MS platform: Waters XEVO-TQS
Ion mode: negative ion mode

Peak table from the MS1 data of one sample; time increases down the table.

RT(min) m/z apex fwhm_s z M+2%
6.74 165.042 9.7e5 37 - -
6.74 197.244 8.1e5 29 - -
6.78 119.265 8.3e5 29 - -
6.83 174.197 8.4e5 29 - -
6.83 235.080 8.1e5 16 - -
6.83 169.011 5.7e5 34 - -
6.83 197.628 4.0e5 24 - -
6.87 172.660 3.2e6 42 - -
6.87 94.680 2.6e6 55 - -
6.87 304.540 1.6e6 8 - -
6.87 140.905 1.4e6 16 - -
6.87 119.137 1.3e6 18 - -
6.87 221.060 1.0e6 24 - -
6.87 201.150 8.3e5 29 - -
6.87 96.857 5.9e5 37 - -
6.87 117.281 5.0e5 13 - -
6.91 167.218 1.7e6 26 - -
6.91 254.990 1.6e6 16 - -
6.91 203.006 1.1e6 16 - -
6.91 252.877 1.0e6 18 - -
6.91 140.521 9.5e5 24 - -
6.91 106.013 7.6e5 29 - -
6.91 96.985 7.5e5 18 - -
6.91 120.930 7.2e5 21 - -
6.91 176.886 7.2e5 34 - -
6.91 119.201 6.4e5 24 - -
6.96 141.289 8.9e5 18 - -
6.96 232.647 7.7e5 47 - -
6.96 164.722 6.7e5 16 - -
7.00 195.132 3.5e6 16 - -
7.00 195.068 1.8e6 34 - -
7.00 105.692 1.7e6 29 - -
7.00 175.029 1.4e6 24 - -
7.00 154.606 1.3e6 40 - -
7.00 196.796 1.2e6 32 - -
7.00 197.052 1.1e6 37 - -
7.00 59.979 5.6e5 21 - -
7.04 172.788 3.5e6 42 - -
7.04 194.876 2.4e6 16 - -
7.04 195.004 2.3e6 13 - -
7.04 194.748 1.6e6 24 - -
7.04 94.488 1.6e6 34 - -
7.04 166.898 1.4e6 21 - -
7.04 61.963 1.0e6 55 - -
7.04 62.155 8.7e5 66 - -
7.04 194.427 8.5e5 29 - -
7.04 196.028 6.6e5 24 - -
7.04 282.966 6.3e5 29 - -
7.09 173.172 3.3e6 24 - -
7.09 254.926 8.9e5 79 - -
7.09 114.656 7.6e5 18 - -
7.09 174.069 6.7e5 13 - -
7.13 194.940 1.9e6 50 - -
7.13 194.619 1.7e6 11 - -
7.13 167.090 1.5e6 42 - -
7.13 191.226 1.1e6 16 - -
7.13 208.896 9.7e5 34 - -
7.13 172.340 8.6e5 24 - -
7.13 232.775 8.4e5 45 - -
7.13 208.832 7.2e5 37 - -
7.13 336.932 4.2e5 13 - -
7.18 166.834 1.9e6 18 - -
7.18 154.542 1.3e6 21 - -
7.18 175.285 1.2e6 32 - -
7.18 166.514 1.2e6 40 - -
7.18 283.286 1.0e6 37 - -
7.18 221.188 6.9e5 24 - -
7.18 232.839 6.5e5 21 - -
7.18 283.030 5.5e5 24 - -
7.22 155.054 1.7e6 11 - -
7.22 155.246 1.6e6 34 - -
7.22 166.770 1.3e6 18 - -
7.22 114.848 1.3e6 21 - -
7.22 173.364 1.0e6 16 - -
7.22 164.914 9.4e5 58 - -
7.22 94.424 7.5e5 26 - -
7.22 191.034 7.1e5 29 - -
7.26 141.097 1.7e6 55 - -
7.26 165.106 1.4e6 16 - -
7.31 105.948 3.1e6 18 - -
7.31 105.756 2.5e6 11 - -
7.31 221.252 9.3e5 45 - -
7.31 233.031 8.1e5 61 - -
7.31 234.760 6.7e5 24 - -
7.35 58.506 3.0e6 16 - -
7.35 66.061 1.9e6 16 - -
7.35 194.812 1.8e6 32 - -
7.35 65.933 1.3e6 29 - -
7.35 61.643 1.1e6 24 - -
7.35 65.741 9.5e5 32 - -
7.35 157.039 8.0e5 37 - -
7.35 197.244 4.1e5 18 - -
7.40 94.744 3.3e6 18 - -
7.40 154.734 1.2e6 53 - -
7.40 208.896 8.8e5 13 - -
7.40 225.221 7.4e5 18 - -
7.44 240.842 2.1e6 21 - -
7.44 140.841 1.3e6 32 - -
7.44 221.316 1.1e6 21 - -
7.44 162.929 1.1e6 18 - -
7.44 140.585 9.7e5 24 - -
7.44 211.201 4.9e5 34 - -
7.48 196.604 1.7e6 34 - -
7.48 220.868 1.5e6 16 - -
7.48 165.042 1.2e6 16 - -
7.53 172.468 2.1e6 50 - -
7.53 154.606 1.5e6 11 - -
7.53 175.029 1.2e6 18 - -
7.53 61.835 1.2e6 21 - -
7.53 172.404 1.1e6 45 - -
7.53 200.894 1.0e6 32 - -
7.53 221.124 8.3e5 53 - -
7.53 209.024 5.7e5 29 - -
7.57 106.013 2.0e6 18 - -
7.57 106.077 1.7e6 16 - -
7.57 174.965 1.7e6 26 - -
7.57 196.860 1.4e6 16 - -
7.57 117.281 9.4e5 16 - -
7.57 120.802 6.6e5 47 - -
7.57 191.226 6.4e5 18 - -
7.57 274.003 5.8e5 21 - -
7.57 202.814 4.4e5 21 - -
7.62 194.876 2.6e6 16 - -
7.62 195.196 1.5e6 13 - -
7.62 255.310 7.9e5 42 - -
7.62 336.932 6.4e5 21 - -
7.62 240.650 5.6e5 24 - -
7.66 136.872 1.6e6 24 - -
7.66 96.985 1.5e6 13 - -
7.66 196.668 9.5e5 21 - -
7.66 220.740 8.7e5 45 - -
7.66 118.945 8.2e5 50 - -
7.66 174.005 6.9e5 40 - -
7.66 234.760 5.7e5 21 - -
7.66 252.877 5.5e5 18 - -
7.66 163.953 5.3e5 24 - -
7.70 173.108 3.3e6 24 - -
7.70 173.236 2.5e6 21 - -
7.70 105.692 1.6e6 13 - -
7.70 166.642 1.4e6 34 - -
7.70 173.749 1.2e6 34 - -
7.70 190.970 1.1e6 16 - -
7.70 119.137 1.0e6 16 - -
7.70 118.625 8.5e5 32 - -
7.70 105.820 7.2e5 37 - -
7.70 220.996 5.5e5 21 - -
7.75 164.786 1.8e6 13 - -
7.75 58.442 1.6e6 29 - -
7.75 121.954 9.3e5 24 - -
7.75 197.308 7.0e5 40 - -
7.79 140.905 1.9e6 21 - -
7.79 174.069 9.7e5 26 - -
7.79 237.001 9.6e5 21 - -
7.79 173.941 9.1e5 26 - -
7.79 196.540 6.7e5 21 - -
7.79 178.934 5.1e5 26 - -
7.84 95.256 2.3e6 21 - -
7.84 119.201 1.3e6 21 - -
7.84 173.685 1.2e6 24 - -
7.84 64.652 9.8e5 18 - -
7.84 191.290 6.0e5 13 - -
7.84 190.586 5.6e5 24 - -
7.84 154.478 5.3e5 16 - -
7.88 232.967 1.1e6 18 - -
7.88 191.162 1.1e6 21 - -
7.88 116.448 1.0e6 26 - -
7.88 165.298 1.0e6 42 - -
7.88 156.079 9.1e5 18 - -
7.88 178.998 9.0e5 21 - -
7.88 105.628 9.0e5 18 - -
7.88 232.839 8.8e5 18 - -
7.88 221.060 8.0e5 37 - -
7.88 173.877 7.9e5 18 - -
7.88 194.363 7.4e5 16 - -
7.88 286.807 7.1e5 26 - -
7.88 96.921 6.9e5 21 - -
7.92 95.192 2.0e6 34 - -
7.92 234.696 6.8e5 13 - -
7.92 175.797 6.6e5 26 - -
7.92 204.863 6.3e5 32 - -
7.92 97.049 6.1e5 21 - -
7.92 121.698 4.8e5 24 - -
7.92 168.627 4.5e5 29 - -
7.92 220.932 3.3e5 21 - -
7.97 172.788 2.2e6 13 - -
7.97 194.491 1.4e6 32 - -
7.97 95.320 1.4e6 16 - -
7.97 122.275 1.1e6 24 - -
7.97 122.082 1.0e6 11 - -
7.97 195.772 8.6e5 21 - -
7.97 156.847 6.9e5 16 - -
8.01 94.808 2.6e6 13 - -
8.01 172.468 2.5e6 11 - -
8.01 95.128 2.4e6 53 - -
8.01 233.160 1.6e6 13 - -
8.01 165.106 1.4e6 16 - -
8.01 164.914 1.0e6 26 - -
8.01 66.061 8.2e5 18 - -
8.01 197.244 7.0e5 24 - -
8.01 233.288 5.3e5 13 - -
